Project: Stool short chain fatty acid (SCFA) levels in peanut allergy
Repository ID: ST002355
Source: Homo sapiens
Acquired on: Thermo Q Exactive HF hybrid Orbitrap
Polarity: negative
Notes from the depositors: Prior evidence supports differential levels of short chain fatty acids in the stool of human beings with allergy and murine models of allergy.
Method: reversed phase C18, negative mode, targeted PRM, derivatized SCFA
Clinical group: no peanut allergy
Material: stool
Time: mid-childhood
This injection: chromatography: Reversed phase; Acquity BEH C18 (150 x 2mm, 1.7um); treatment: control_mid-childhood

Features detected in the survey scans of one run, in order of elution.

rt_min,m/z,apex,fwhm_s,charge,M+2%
10.28,466.8748,4.7e3,15,-,-
10.28,339.9121,1.0e4,6,-,-
10.28,196.9466,6.4e3,5,-,-
10.29,318.0928,2.4e4,3,-,-
10.29,220.9129,5.4e3,14,-,-
10.29,334.9119,5.4e3,3,-,-
10.29,478.8662,4.8e3,8,-,-
10.30,174.9969,2.1e4,8,-,-
10.30,181.0160,9.9e3,7,-,-
10.30,156.8947,5.3e3,10,-,-
10.30,360.9749,5.1e3,2,-,-
10.30,366.1444,4.8e3,17,-,-
10.30,358.8616,4.6e3,8,-,-
10.30,455.1433,4.6e3,2,-,-
10.31,315.0742,7.3e3,3,-,-
10.31,348.8598,5.5e3,10,-,-
10.31,290.8739,5.0e3,14,-,-
10.31,187.1335,4.6e3,19,-,-
10.31,386.1115,7.7e3,2,-,-
10.31,369.1212,7.3e3,2,-,-
10.31,410.8786,5.4e3,13,-,-
10.32,323.1155,2.6e4,3,1,-
10.32,174.9153,1.7e4,6,-,-
10.32,235.8632,1.2e4,7,-,-
10.32,180.9302,8.3e3,3,-,-
10.32,444.8920,5.5e3,13,-,-
10.32,323.9388,4.6e3,20,-,-
10.32,241.1447,6.4e3,9,-,-
10.32,232.9982,5.1e3,24,-,-
10.32,363.8895,5.0e3,3,-,-
10.33,453.9273,5.7e3,22,-,-
10.33,237.9077,4.8e3,7,-,-
10.34,311.8524,4.8e3,7,-,-
10.34,300.9196,4.8e3,15,-,-
10.35,386.1729,6.9e3,2,-,-
10.35,221.0819,5.6e3,4,-,-
10.35,239.1289,5.0e3,19,-,-
10.35,216.8537,4.6e3,7,-,-
10.36,460.8578,6.2e3,18,-,-
10.36,207.9759,5.1e3,3,-,-
10.36,327.2182,1.1e4,3,-,-
10.36,180.9293,7.0e3,7,-,-
10.36,211.0974,5.1e3,16,-,-
10.37,339.9124,9.4e3,12,-,-
10.37,261.1892,7.8e3,4,-,-
10.37,334.9119,5.1e3,33,-,-
10.37,363.8765,5.1e3,4,-,-
10.37,257.8195,4.9e3,22,-,-
10.37,168.0021,4.7e3,6,-,-
10.37,329.2340,9.9e3,3,-,-
10.37,196.9466,7.6e3,7,-,-
10.37,309.8705,6.1e3,11,-,-
10.38,215.0512,2.4e4,7,-,-
10.38,285.2076,5.6e3,15,-,-
10.38,442.0762,6.3e3,2,-,-
10.38,157.0863,5.4e3,6,-,-
10.38,214.8920,5.4e3,13,-,-
10.38,174.9968,1.9e4,9,-,-
10.38,173.1178,1.5e4,6,-,-
10.38,486.2369,7.5e3,3,-,-
10.38,199.1337,7.2e3,10,-,-
10.39,323.9009,4.6e3,37,-,-
10.39,379.0804,1.2e4,3,-,-
10.39,320.8716,4.8e3,11,-,-
10.40,181.0161,1.0e4,9,-,-
10.40,433.1288,4.9e3,8,-,-
10.41,322.9048,5.1e3,16,-,-
10.41,255.8224,4.7e3,11,-,-
10.42,235.9908,1.3e4,18,-,-
10.42,217.1445,8.7e3,9,-,-
10.42,420.1686,8.3e3,2,-,-
10.42,228.9603,4.9e3,5,-,-
10.42,267.8872,4.7e3,8,-,-
10.42,286.0838,1.4e4,3,-,-
10.43,366.8880,5.9e3,2,-,-
10.43,311.8340,4.7e3,19,-,-
10.44,275.9065,4.7e3,4,-,-
10.44,327.2182,1.5e4,3,-,-
10.44,235.8602,9.4e3,4,-,-
10.44,242.8747,7.7e3,6,-,-
10.45,174.9134,1.5e4,4,-,-
10.45,416.8476,5.7e3,27,-,-
10.45,484.2212,1.5e4,3,-,-
10.45,277.1847,8.9e3,21,-,-
10.45,191.9309,4.6e3,3,-,-
10.46,397.1170,8.2e3,4,-,-
10.46,354.8961,5.1e3,3,-,-
10.46,280.9386,5.0e3,9,-,-
10.46,433.8374,4.8e3,25,-,-
10.46,375.8445,4.8e3,13,-,-
10.46,232.9982,4.6e3,10,-,-
10.47,221.0819,1.2e4,4,-,-
10.47,167.8361,5.3e3,17,-,-
10.47,174.9969,1.7e4,1,-,-
10.47,447.1280,1.0e4,3,-,-
10.47,283.9473,5.1e3,14,-,-
10.47,227.9668,4.7e3,20,-,-
10.48,196.9466,7.4e3,12,-,-
10.48,380.9235,5.0e3,8,-,-
10.48,316.8879,4.6e3,8,-,-
10.49,235.8625,1.2e4,6,-,-
10.49,329.0896,7.8e3,3,-,-
10.49,325.1486,7.3e3,10,-,-
10.50,198.9223,5.5e3,3,-,-
10.50,272.9447,4.9e3,9,-,-
10.51,339.9118,8.2e3,2,-,-
10.51,329.2340,6.7e3,5,-,-
10.51,195.9244,4.6e3,32,-,-
10.51,168.9197,4.9e3,18,-,-
10.52,215.0098,2.3e4,3,-,-
10.52,313.1486,1.1e4,4,-,-
10.52,292.8709,4.8e3,18,-,-
10.53,202.9607,5.1e3,21,-,-
10.53,468.8976,5.0e3,2,-,-
10.54,235.9905,1.3e4,8,-,-
10.54,181.0159,1.0e4,8,-,-
10.54,174.9158,9.7e3,3,-,-
10.54,261.1892,7.0e3,3,-,-
10.54,180.9308,5.1e3,3,-,-
10.54,207.9844,4.8e3,43,-,-
10.54,174.9967,2.0e4,9,-,-
10.54,339.9115,7.9e3,4,-,-
10.54,207.9759,4.8e3,7,-,-
10.54,187.8732,4.6e3,6,-,-
10.55,243.0112,5.8e3,29,-,-
10.56,457.1851,8.5e3,3,-,-
10.56,347.0574,7.1e3,2,-,-
10.56,410.8787,5.6e3,15,-,-
10.56,255.8224,4.6e3,6,-,-
10.56,290.9496,4.9e3,2,-,-
10.57,360.9750,5.1e3,11,-,-
10.57,198.9221,4.7e3,3,-,-
10.57,222.9836,4.6e3,2,-,-
10.57,364.8786,4.8e3,11,-,-
10.58,242.8751,8.1e3,7,-,-
10.59,283.1014,1.7e4,4,-,-
10.59,256.9375,4.6e3,4,-,-
10.59,189.0529,4.7e3,6,-,-
10.60,339.9120,9.5e3,2,-,-
10.60,478.8661,4.8e3,5,-,-
10.60,290.1978,2.0e4,8,-,-
10.60,250.1200,1.2e4,3,-,-
10.60,219.9312,6.4e3,46,-,-
10.60,410.8787,5.9e3,6,-,-
10.60,358.8616,5.2e3,6,-,-
10.60,212.0199,4.8e3,20,-,-
10.61,305.1188,1.7e4,3,-,-
10.61,453.9273,5.4e3,23,-,-
10.61,272.9547,4.8e3,6,-,-
10.62,301.9347,5.1e3,11,-,-
10.62,366.8881,5.0e3,8,-,-
10.62,295.1167,5.8e3,3,-,-
10.62,284.9324,5.1e3,21,-,-
10.62,262.8516,5.0e3,11,-,-
10.63,297.0476,1.1e4,2,-,-
10.63,315.0584,8.9e3,2,-,-
10.63,329.2340,8.1e3,5,-,-
10.63,196.9464,8.0e3,5,-,-
10.63,466.8748,5.0e3,7,-,-
10.64,475.1984,6.1e3,3,-,-
10.64,322.9047,5.1e3,9,-,-
10.64,167.8361,4.8e3,6,-,-
10.64,181.0164,7.9e3,2,-,-
10.64,347.1002,5.3e3,3,-,-
10.64,325.1159,5.1e3,3,-,-
10.65,339.9115,7.7e3,5,-,-
10.65,171.0194,4.7e3,10,-,-
10.66,220.9128,5.0e3,6,-,-
10.66,180.9293,9.4e3,13,-,-
10.66,415.8674,5.1e3,19,-,-
10.66,285.2076,5.1e3,4,-,-
10.66,256.8466,5.0e3,16,-,-
10.67,174.9142,1.9e4,12,-,-
10.67,320.8714,4.7e3,15,-,-
10.67,360.9749,4.6e3,7,-,-
10.67,235.8618,1.3e4,13,-,-
10.67,174.9953,8.5e3,5,-,-
10.67,235.9884,5.6e3,4,-,-
10.69,168.9197,5.2e3,9,-,-
10.69,348.8598,5.4e3,18,-,-
10.69,411.8555,5.3e3,38,-,-
10.70,339.9119,6.7e3,3,-,-
10.71,152.0220,5.5e3,3,-,-
10.71,285.9925,5.1e3,6,-,-
10.71,339.9104,7.9e3,4,-,-
10.71,317.8927,5.2e3,35,-,-
10.71,194.9664,4.8e3,10,-,-
10.72,255.1514,2.3e4,3,-,-
10.72,363.8894,5.4e3,5,-,-
10.72,301.9348,5.2e3,15,-,-
10.72,248.8873,5.2e3,3,-,-
10.72,165.9300,5.0e3,4,-,-
10.72,489.8304,4.8e3,3,-,-
10.72,354.8963,4.6e3,8,-,-
10.73,196.9466,7.6e3,9,-,-
10.74,320.8717,5.7e3,7,-,-
10.74,185.1178,4.8e3,7,-,-
10.74,422.1844,1.7e4,2,-,-
10.74,339.9120,7.1e3,5,-,-
10.74,184.8953,4.6e3,7,-,-
10.75,313.1159,2.1e4,3,-,-
10.75,286.0968,1.4e4,2,-,-
10.75,411.1609,5.6e3,1,-,-
10.75,288.0939,5.4e3,3,-,-
10.75,366.8880,4.6e3,9,-,-
10.75,375.8444,4.6e3,14,-,-
10.76,433.8375,4.6e3,14,-,-
10.77,436.1020,1.2e4,2,-,-
10.77,315.1817,1.1e4,3,-,-
10.77,232.9982,4.9e3,6,-,-
10.77,325.1485,5.0e3,5,-,-
10.78,223.9021,6.6e3,25,-,-
10.78,308.9076,4.6e3,7,-,-
10.78,366.9313,5.4e3,11,-,-
10.79,453.9273,4.7e3,5,-,-
10.79,242.8751,8.0e3,6,-,-
10.79,345.8945,4.7e3,4,-,-
10.80,174.9139,1.9e4,4,-,-
10.80,235.8609,1.2e4,4,-,-
10.80,482.2055,1.0e4,3,-,-
10.81,497.8484,4.6e3,5,-,-
10.82,483.3337,1.6e4,2,-,-
10.82,239.0150,4.9e3,16,-,-
10.82,177.9517,4.7e3,8,-,-
10.83,156.8947,5.2e3,8,-,-
10.84,299.0638,1.0e4,3,-,-
10.84,343.0803,9.7e3,3,-,-
10.84,272.0450,9.4e3,3,-,-
10.84,275.9066,5.0e3,13,-,-
10.84,327.1917,4.6e3,4,-,-
10.85,188.0349,7.4e3,5,-,-
10.85,184.8952,5.0e3,5,-,-
10.85,160.9148,4.8e3,3,-,-
10.85,174.9967,1.9e4,15,-,-
10.85,187.1336,1.4e4,4,-,-
10.85,174.9154,1.3e4,3,-,-
10.85,235.9908,1.3e4,17,-,-
10.85,266.9482,9.4e3,5,-,-
10.85,235.8634,9.3e3,3,-,-
10.85,194.0900,8.2e3,4,-,-
10.85,221.9501,6.3e3,4,-,-
10.85,180.9305,6.2e3,3,-,-
10.85,223.9021,6.2e3,5,-,-
10.85,237.9449,6.1e3,3,-,-
10.86,196.9466,8.7e3,5,-,-
10.86,274.9607,4.9e3,16,-,-
10.86,181.0160,9.0e3,14,-,-
10.86,305.1190,7.5e3,3,-,-
10.86,356.2298,6.2e3,3,-,-
10.87,351.1246,1.2e4,3,-,-
10.88,339.9123,7.6e3,7,-,-
10.89,215.0098,1.5e4,3,-,-
10.89,422.1843,9.5e3,3,-,-
10.90,214.8920,4.6e3,6,-,-
10.90,380.9234,5.0e3,4,-,-
10.91,174.9144,1.8e4,5,-,-
10.91,481.0431,8.4e3,3,-,-
10.92,468.8975,5.4e3,18,-,-
10.92,265.1426,2.2e4,3,-,-
10.92,333.1303,5.4e3,2,-,-
10.92,256.9375,4.9e3,6,-,-
10.93,333.1371,1.0e4,3,-,-
10.95,361.0641,6.1e3,2,-,-
10.96,235.9916,1.2e4,4,-,-
10.96,297.0476,5.2e3,2,-,-
10.96,255.1605,5.1e3,4,-,-
10.98,174.9974,1.7e4,5,-,-
